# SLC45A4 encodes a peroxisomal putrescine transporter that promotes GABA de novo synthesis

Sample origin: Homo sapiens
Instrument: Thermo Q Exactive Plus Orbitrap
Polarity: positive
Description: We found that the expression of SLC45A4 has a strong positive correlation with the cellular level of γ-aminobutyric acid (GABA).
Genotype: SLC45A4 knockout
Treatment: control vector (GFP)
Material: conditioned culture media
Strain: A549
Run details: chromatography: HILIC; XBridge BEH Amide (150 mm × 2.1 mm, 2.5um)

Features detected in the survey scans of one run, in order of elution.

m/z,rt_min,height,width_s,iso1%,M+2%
183.077,13.72,3.8e4,47,-,-
160.062,13.73,4.2e4,135,-,-
259.115,13.73,4.7e4,166,-,-
105.043,13.73,4.2e4,111,-,-
178.986,13.77,4.0e4,11,-,-
135.102,13.77,3.7e4,7,-,-
205.033,13.77,4.3e4,26,-,-
244.227,13.77,4.1e4,56,-,-
158.067,13.79,4.6e4,22,-,-
237.144,13.79,8.6e4,623,-,-
103.039,13.79,4.4e4,85,-,-
157.083,13.79,3.7e4,10,-,-
243.064,13.80,4.2e4,16,-,-
117.066,13.80,4.8e4,88,-,-
272.258,13.81,3.8e4,11,-,-
150.113,13.82,3.8e4,24,-,-
224.121,13.82,3.7e4,4,-,-
503.330,13.84,4.1e4,5,-,-
302.269,13.85,3.8e4,11,-,-
153.103,13.85,4.4e4,109,-,-
228.123,13.85,3.9e4,18,-,-
183.113,13.86,3.9e4,13,-,-
207.123,13.88,4.2e4,9,-,-
210.113,13.88,4.6e4,51,-,-
227.128,13.88,4.5e4,138,-,-
151.087,13.88,4.0e4,10,-,-
158.081,13.88,3.8e4,4,-,-
203.092,13.89,3.8e4,9,-,-
244.264,13.89,3.8e4,4,-,-
503.330,13.91,4.8e4,6,-,-
366.140,13.92,4.5e4,10,-,-
205.107,13.92,3.9e4,11,-,-
206.129,13.92,4.3e4,113,-,-
204.123,13.92,3.9e4,16,-,-
198.185,13.93,4.3e4,35,-,-
115.123,13.94,4.1e4,5,-,-
370.244,13.94,4.0e4,20,-,-
132.066,13.94,3.8e4,11,-,-
185.165,13.94,4.2e4,17,-,-
157.170,13.94,3.9e4,17,-,-
